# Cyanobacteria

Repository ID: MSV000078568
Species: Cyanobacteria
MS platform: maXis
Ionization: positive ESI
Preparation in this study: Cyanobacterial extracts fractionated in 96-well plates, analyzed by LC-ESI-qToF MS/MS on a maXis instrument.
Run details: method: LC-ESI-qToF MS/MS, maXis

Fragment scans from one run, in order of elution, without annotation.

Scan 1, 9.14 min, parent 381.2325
strong (>30%): 101.075 109.102 127.119 217.120 228.204 235.128 243.937 328.157 341.129 369.206

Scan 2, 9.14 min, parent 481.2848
strong (>30%): 252.883 255.125 261.972 273.143 274.145 276.857 292.163 341.243 463.284 479.349

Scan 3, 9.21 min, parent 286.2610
strong (>30%): 284.292
medium (5-30%): 123.077 123.114 153.091 194.034 220.929 242.894 243.913 268.299 284.126

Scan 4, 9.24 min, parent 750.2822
strong (>30%): 709.381 710.383 711.377
medium (5-30%): 226.946 475.020 480.854 654.335 693.345 694.373 712.382

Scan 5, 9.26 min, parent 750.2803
strong (>30%): 709.376 710.376 711.375
medium (5-30%): 140.146 292.088 572.342 693.389 694.339 709.928 712.378

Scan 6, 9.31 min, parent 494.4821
strong (>30%): 166.091 226.946 287.195 345.205 362.924 381.269 413.293 463.773 479.345 487.828

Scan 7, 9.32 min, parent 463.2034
strong (>30%): 120.995 234.181 242.281 243.930 270.324 297.242 300.061 374.085 406.163 461.376

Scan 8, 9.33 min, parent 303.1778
strong (>30%): 301.062 301.124
medium (5-30%): 119.846 160.097 191.960 245.059 261.039 285.985 300.817 300.996

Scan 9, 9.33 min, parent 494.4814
strong (>30%): 178.904 226.949 235.096 256.124 289.028 356.896 359.246 372.255 430.898 492.785

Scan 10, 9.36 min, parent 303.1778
strong (>30%): 91.057 154.084 249.179 284.181 300.151 301.126 301.172 301.207
medium (5-30%): 46.028 257.885

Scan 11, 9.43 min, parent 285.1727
strong (>30%): 155.089 187.147 201.156 267.208 268.218 268.297 283.218
medium (5-30%): 129.066 197.131 230.177

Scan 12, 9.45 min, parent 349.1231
strong (>30%): 147.119 149.099 149.128 151.133 191.131 197.200 280.998 295.150 347.166 347.302

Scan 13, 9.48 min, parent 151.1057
strong (>30%): 135.103
medium (5-30%): 105.069 108.070 120.081 121.082 122.090 126.970 134.093 136.105 149.105

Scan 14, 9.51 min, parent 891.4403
strong (>30%): 465.276 466.278
medium (5-30%): 226.949 408.207 409.205 430.915 465.372 466.535 467.278 609.259

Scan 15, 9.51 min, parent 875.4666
strong (>30%): 392.229 393.239 449.303 450.304
medium (5-30%): 226.951 329.204 337.177 338.185 447.283 745.824

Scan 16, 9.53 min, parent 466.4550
strong (>30%): 127.044 324.248 379.997 398.255 409.208 459.162 463.285 463.358 463.778 464.287

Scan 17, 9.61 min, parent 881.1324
strong (>30%): 471.104 473.101
medium (5-30%): 116.054 172.114 226.951 286.029 288.040 472.106 474.108 475.095

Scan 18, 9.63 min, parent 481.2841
strong (>30%): 311.197 329.240 463.354 464.354
medium (5-30%): 273.182 313.222 327.233 412.316 423.334 479.348

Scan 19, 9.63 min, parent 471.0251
strong (>30%): 116.052 118.052 128.964 172.116 467.535 468.367 469.401
medium (5-30%): 173.124 468.538 469.292

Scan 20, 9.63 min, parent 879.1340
strong (>30%): 471.105 473.103
medium (5-30%): 116.051 168.178 172.115 173.119 226.951 472.109 474.104 475.093

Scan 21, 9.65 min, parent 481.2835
strong (>30%): 329.207 329.236 381.281 411.326 423.317 441.300 449.334 463.354 464.357 479.349

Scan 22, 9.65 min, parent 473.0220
strong (>30%): 471.102
medium (5-30%): 116.053 155.141 172.114 173.114 288.030 382.196 470.746 471.295 471.370

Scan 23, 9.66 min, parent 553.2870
strong (>30%): 155.067 236.928 238.916 243.164 391.223 482.383 551.351
medium (5-30%): 214.159 302.286 482.243

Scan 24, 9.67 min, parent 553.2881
strong (>30%): 551.357
medium (5-30%): 133.088 200.145 217.077 226.948 272.212 482.377 487.091 550.906 551.623

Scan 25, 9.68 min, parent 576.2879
strong (>30%): 150.129 226.955 264.904 438.211 439.178 439.253 573.341 573.426 573.900 574.414

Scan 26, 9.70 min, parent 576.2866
strong (>30%): 158.960 177.107 254.141 276.145 309.199 372.168 442.863 566.891 573.899 574.678

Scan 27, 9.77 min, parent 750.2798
strong (>30%): 709.379 710.376 711.371
medium (5-30%): 226.952 653.313 693.355 712.379 713.386 747.584
weak (<5%): 306.177

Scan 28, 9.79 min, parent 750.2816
strong (>30%): 709.377 710.379 711.373
medium (5-30%): 226.952 712.375 713.376
weak (<5%): 158.962 294.932 430.924 693.353

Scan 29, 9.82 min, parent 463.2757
strong (>30%): 153.049 174.130 226.950 276.152 325.301 328.846 337.164 446.341 460.317 461.256

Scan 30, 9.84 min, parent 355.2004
strong (>30%): 295.238 296.244
medium (5-30%): 177.114 187.057 216.923 287.138 313.355 315.168 327.124 353.252

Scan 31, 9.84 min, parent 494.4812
strong (>30%): 158.964 226.947 229.149 270.309 298.156 437.233 463.294 463.773 464.249 492.559

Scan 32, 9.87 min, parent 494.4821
strong (>30%): 123.114 239.153 243.282 331.217 355.260 385.228 390.334 455.301 492.336 492.539

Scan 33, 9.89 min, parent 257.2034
strong (>30%): 229.215
medium (5-30%): 103.074 230.217 247.225
weak (<5%): 117.088 131.104 135.116 145.124 191.176 209.191

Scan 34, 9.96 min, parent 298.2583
strong (>30%): 111.119 145.122 161.053 184.880 205.007 229.208 230.225 250.188 257.245 283.171

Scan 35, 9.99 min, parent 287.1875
strong (>30%): 158.954 161.095 162.082 178.165 185.134 199.029 236.000 269.223 270.222 284.292

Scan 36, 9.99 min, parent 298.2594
strong (>30%): 169.051 201.100 240.144 279.142

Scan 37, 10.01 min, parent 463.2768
strong (>30%): 119.148 132.099 220.207 223.072 226.951 331.261 377.186 394.302 415.275 461.285

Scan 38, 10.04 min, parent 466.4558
strong (>30%): 226.947 463.296 463.349 464.355
medium (5-30%): 310.890 327.746 330.247 396.231 463.777 464.300

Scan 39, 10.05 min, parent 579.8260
strong (>30%): 214.155 238.906 272.197 272.914 301.223 347.295 449.220 571.399 572.432 573.423

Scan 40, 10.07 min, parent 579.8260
strong (>30%): 158.962 175.148 203.060 214.164 231.186 243.171 295.211 368.224 388.777 577.386

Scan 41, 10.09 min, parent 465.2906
strong (>30%): 463.301 463.351
medium (5-30%): 121.102 173.124 186.135 212.246 214.251 242.280 328.922 463.772

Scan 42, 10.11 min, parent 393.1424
strong (>30%): 149.022 189.120
medium (5-30%): 127.167 137.052 158.961 187.144 225.163 257.930 362.182 362.697

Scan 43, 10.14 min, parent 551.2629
strong (>30%): 413.264 414.264 481.366
medium (5-30%): 341.343 381.270 463.351 482.370 483.377 503.352 519.373

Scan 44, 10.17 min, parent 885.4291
strong (>30%): 413.266 495.300 496.303
medium (5-30%): 414.267 494.565
weak (<5%): 301.140 415.272 495.568 497.312 609.269

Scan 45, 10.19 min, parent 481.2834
strong (>30%): 413.263 414.267
medium (5-30%): 301.140 415.270 463.336
weak (<5%): 314.018 345.247 381.269 441.306 463.361

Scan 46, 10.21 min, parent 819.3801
strong (>30%): 429.238
medium (5-30%): 226.948 413.260 414.265 427.279 430.239 430.909 431.236 432.237 434.288

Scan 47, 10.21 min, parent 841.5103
strong (>30%): 413.263 414.270 451.373 452.375
medium (5-30%): 226.948 301.145 415.264 455.272 455.317 566.885

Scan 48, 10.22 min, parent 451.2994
strong (>30%): 413.263
medium (5-30%): 414.266
weak (<5%): 189.010 301.141 431.268

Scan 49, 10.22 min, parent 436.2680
strong (>30%): 149.021
medium (5-30%): 167.033 207.958 246.785 279.155 298.344 369.241 391.286 393.212 433.446

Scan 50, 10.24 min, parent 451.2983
strong (>30%): 413.267
medium (5-30%): 189.016 414.267
weak (<5%): 172.117 267.726 334.772 413.171 448.319 449.378 451.299

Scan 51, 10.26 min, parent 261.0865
strong (>30%): 141.117 215.048 218.168 219.173 237.946 246.115 259.095 259.117 259.214 259.279

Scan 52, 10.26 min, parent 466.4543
strong (>30%): 90.977 199.091 265.975 427.275 437.030 458.310 463.323 463.352 463.714 464.294

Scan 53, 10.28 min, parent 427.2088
strong (>30%): 158.964 226.951 311.299
medium (5-30%): 109.095 163.148 269.260 385.250 391.204 424.463 425.292

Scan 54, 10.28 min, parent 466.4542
strong (>30%): 129.988 197.011 198.870 225.125 331.255 339.769 427.281 427.866 463.276 464.362

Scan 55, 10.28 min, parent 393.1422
strong (>30%): 149.022 167.032
medium (5-30%): 93.037 121.029 139.103 150.027 168.036 189.080 195.064 325.203

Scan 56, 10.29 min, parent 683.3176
strong (>30%): 203.098 226.949 255.057 268.969 311.278 362.127 419.279 454.307 457.859 614.386

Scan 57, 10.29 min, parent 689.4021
strong (>30%): 226.949 261.960 303.066 556.430 615.802 655.886 685.998 686.427 687.425
medium (5-30%): 297.161

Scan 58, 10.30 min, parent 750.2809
strong (>30%): 709.382 710.384 711.380 712.381
medium (5-30%): 226.950 261.146 685.427 693.359 695.355 709.471

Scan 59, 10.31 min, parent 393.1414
strong (>30%): 149.021
medium (5-30%): 113.128 142.936 148.060 150.026 158.962 167.036 256.954 362.180 391.207

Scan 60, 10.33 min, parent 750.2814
strong (>30%): 709.375 710.382 711.375
medium (5-30%): 712.379 713.369
weak (<5%): 226.949 413.254 693.346 713.400 747.498

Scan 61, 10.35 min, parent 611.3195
strong (>30%): 227.207 316.172 404.978 406.935 474.114 475.931 608.940 609.358 609.393 609.442

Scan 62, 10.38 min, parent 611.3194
strong (>30%): 219.094 273.135 335.173 338.157 472.912 475.959 488.253 606.598 608.372 609.379

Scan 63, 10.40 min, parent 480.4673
strong (>30%): 413.271 441.297 463.352 478.343
medium (5-30%): 144.084 242.287 381.273 439.287 440.311 442.313

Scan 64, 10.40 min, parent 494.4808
strong (>30%): 158.962 226.949 362.930 427.280 428.283 447.209 455.311 471.829 491.296 492.548

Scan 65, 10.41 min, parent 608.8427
strong (>30%): 147.119 200.954 214.156 265.965 272.186 469.922 600.407 601.443 605.423 606.402

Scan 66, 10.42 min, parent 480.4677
strong (>30%): 127.147 184.178 228.269 240.262 256.299 439.284 441.294 442.304 463.327 478.797

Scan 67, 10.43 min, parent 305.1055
strong (>30%): 51.952 208.096 236.989 255.221 303.100 303.142 303.209

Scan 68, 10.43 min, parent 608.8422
strong (>30%): 133.089 158.962 173.150 200.953 209.145 265.965 270.973 301.223 573.864 606.403

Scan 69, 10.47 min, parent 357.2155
strong (>30%): 82.998 151.060 175.057 229.104 253.214 288.925 298.167 323.182 354.353 355.280

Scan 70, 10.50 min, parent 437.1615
strong (>30%): 122.092 148.103 180.979 301.129 301.216 317.215 320.861 434.287 435.186 435.292

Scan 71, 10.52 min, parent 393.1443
strong (>30%): 149.020 167.034 325.084 326.208 329.111 343.122 391.114 391.196
medium (5-30%): 390.231 391.148

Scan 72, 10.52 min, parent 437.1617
strong (>30%): 119.088 149.032 167.037 184.888 259.233 371.155 375.331 402.249 430.289 434.280

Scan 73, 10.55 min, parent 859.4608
strong (>30%): 441.297 442.298
medium (5-30%): 315.159 439.281 443.300
weak (<5%): 226.952 430.918 440.284 444.293 459.299

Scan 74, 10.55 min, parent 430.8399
strong (>30%): 226.949
medium (5-30%): 158.964 227.958 252.879 338.281 362.930 390.209 428.275 429.286 429.316

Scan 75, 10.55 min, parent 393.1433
strong (>30%): 149.021 167.032 391.198
medium (5-30%): 90.975 135.124 148.981 169.044 229.116 325.034 391.237

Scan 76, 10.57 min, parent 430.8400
strong (>30%): 226.952
medium (5-30%): 150.029 152.103 158.962 159.961 344.246 362.931 428.284 429.184 429.315

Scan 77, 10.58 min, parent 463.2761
strong (>30%): 147.116 149.024 171.059 176.108 206.964 265.203 275.179 336.187 461.332 463.274

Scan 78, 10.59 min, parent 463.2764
strong (>30%): 275.158 393.204 460.288 463.275
medium (5-30%): 149.023 158.960 188.104 226.947 329.240 461.356

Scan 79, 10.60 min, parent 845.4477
strong (>30%): 427.280 441.297
medium (5-30%): 226.952 228.189 270.989 306.912 424.484 428.282 430.925 442.295

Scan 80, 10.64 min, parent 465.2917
strong (>30%): 463.353 463.777
medium (5-30%): 127.148 226.951 293.181 328.920 419.312 420.319 427.279 463.293

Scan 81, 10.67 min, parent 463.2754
strong (>30%): 127.146 129.987 420.318 463.272
medium (5-30%): 109.098 149.022 185.019 199.093 260.894 298.118

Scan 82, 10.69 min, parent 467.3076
strong (>30%): 465.368
medium (5-30%): 127.144 128.150 226.946 265.961 370.745 419.317 464.353 465.234

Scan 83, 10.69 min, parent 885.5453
strong (>30%): 441.295 467.383 468.385
medium (5-30%): 442.297 469.388
weak (<5%): 443.296 465.362

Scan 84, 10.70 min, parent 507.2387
strong (>30%): 441.295
medium (5-30%): 147.116 200.063 437.235 442.298 489.312 490.305 500.367 505.343 505.391

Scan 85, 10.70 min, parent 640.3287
strong (>30%): 90.979 148.990 265.971 272.198 312.292 575.379 600.377 637.354 637.756 637.970

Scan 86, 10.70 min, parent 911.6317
strong (>30%): 467.384
medium (5-30%): 430.909 468.385 469.392 494.559 495.566
weak (<5%): 199.090 465.361 468.441 470.393

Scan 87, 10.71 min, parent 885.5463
strong (>30%): 441.297 467.386 468.388
medium (5-30%): 442.300 469.390
weak (<5%): 443.300 465.368

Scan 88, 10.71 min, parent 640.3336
strong (>30%): 112.063 228.953 283.268 311.306 391.211 441.305 540.359 577.803 637.532 637.967

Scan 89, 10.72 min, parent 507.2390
strong (>30%): 441.295 442.294
medium (5-30%): 200.067 256.297 266.014 306.909 322.152 437.235 505.352 505.393

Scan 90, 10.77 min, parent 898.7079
strong (>30%): 480.548 481.548
medium (5-30%): 226.955 337.146 441.294 479.315 481.362 482.562 483.386 624.845

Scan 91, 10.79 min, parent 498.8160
strong (>30%): 158.961 226.949 441.296
medium (5-30%): 97.067 221.130 294.934 362.924 457.126 495.564 497.306

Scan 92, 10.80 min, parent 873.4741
strong (>30%): 226.951 441.294 453.295 455.310 457.270
medium (5-30%): 175.091 442.299 456.309 458.276 459.277

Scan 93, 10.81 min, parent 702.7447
strong (>30%): 226.976 362.962 430.958
medium (5-30%): 158.980 259.157 287.192 419.358 442.344 498.952 566.952

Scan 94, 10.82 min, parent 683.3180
strong (>30%): 158.985 198.000 226.975 232.166 259.156 275.191 447.322 613.421 641.513 681.476

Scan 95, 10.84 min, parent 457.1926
strong (>30%): 455.359
medium (5-30%): 125.074 159.134 171.052 252.905 279.004 319.933 347.136 454.344 454.465

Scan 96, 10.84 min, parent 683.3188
strong (>30%): 150.148 270.187 297.303 337.970 347.273 482.326 483.432 546.978 613.426 637.415

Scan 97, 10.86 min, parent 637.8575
strong (>30%): 158.962 226.948 272.195 362.922 430.912
medium (5-30%): 173.150 243.174 471.198 566.870 629.961

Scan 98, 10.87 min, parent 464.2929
strong (>30%): 127.145 139.037 149.022 158.965 226.951 243.939 423.322 435.374 452.669 464.298

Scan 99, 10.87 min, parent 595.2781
strong (>30%): 133.978 141.052 175.032 226.951 307.252 376.235 388.850 441.289 509.250 593.348

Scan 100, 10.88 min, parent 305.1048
strong (>30%): 239.055 240.010 241.013 245.217 246.309 285.281 303.099 303.123

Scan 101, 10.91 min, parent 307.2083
strong (>30%): 305.158
weak (<5%): 107.967 166.847 187.085 212.999 217.198 281.019 305.110 305.212

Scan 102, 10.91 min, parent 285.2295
strong (>30%): 257.247 258.249
medium (5-30%): 103.075 149.132 181.165 201.189 218.923 237.219 275.257 276.274

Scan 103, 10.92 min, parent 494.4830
strong (>30%): 455.313 456.313
medium (5-30%): 158.958 226.947 453.295 454.289 457.321 473.319 492.290 492.552

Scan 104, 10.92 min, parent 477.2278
strong (>30%): 116.101 177.116 191.179 254.279 256.258 270.309 441.310 474.102 475.281 477.233

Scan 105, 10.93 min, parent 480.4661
strong (>30%): 441.295
medium (5-30%): 228.265 256.264 442.298 443.311
weak (<5%): 243.173 254.281 356.739 477.230 478.226

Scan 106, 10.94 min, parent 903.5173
strong (>30%): 441.296 442.299
medium (5-30%): 226.949 430.907 443.305 485.352 498.894 566.886 702.863
weak (<5%): 362.926

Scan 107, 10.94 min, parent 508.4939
strong (>30%): 441.293
medium (5-30%): 119.050 122.100 301.149 307.006 381.189 439.145 442.288 442.872 471.100

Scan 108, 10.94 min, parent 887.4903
strong (>30%): 455.310 456.313
medium (5-30%): 158.967 226.954 255.934 371.213 393.164 427.276 465.363 471.290

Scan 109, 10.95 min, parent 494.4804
strong (>30%): 455.312 456.315
medium (5-30%): 226.950 362.919 430.914 453.299 457.327 463.264 492.298 492.558

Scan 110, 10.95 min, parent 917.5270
strong (>30%): 455.310
medium (5-30%): 158.971 226.948 441.295 456.315 457.277 457.312 485.353 498.892 625.219

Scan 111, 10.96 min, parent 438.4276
strong (>30%): 95.084 129.987 149.029 215.252 234.987 300.964 313.138 315.155 369.242 372.165

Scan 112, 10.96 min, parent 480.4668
strong (>30%): 441.297
medium (5-30%): 228.228 231.235 239.237 242.278 254.958 256.262 439.701 442.300 442.362

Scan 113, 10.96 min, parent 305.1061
strong (>30%): 303.140
medium (5-30%): 112.154 129.985 132.990 285.015 303.106

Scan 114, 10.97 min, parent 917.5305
strong (>30%): 455.313 456.315
medium (5-30%): 158.963 226.949 294.929 371.758 430.912 441.299 525.372 634.875

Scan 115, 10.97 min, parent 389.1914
strong (>30%): 149.020 184.890 287.159 320.862 350.044 359.207 371.232 374.233 375.236 387.232

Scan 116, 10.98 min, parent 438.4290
strong (>30%): 119.088 140.109 171.005 187.226 301.177 306.898 315.152 347.852 371.160 378.042

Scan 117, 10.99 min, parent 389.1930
strong (>30%): 133.084 184.897 252.008 311.260 359.208 374.236 375.235 387.129 387.194 387.247

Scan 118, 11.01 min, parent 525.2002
strong (>30%): 455.311
medium (5-30%): 129.992 157.101 209.128 441.305 456.312 480.519 522.377 522.599 523.602
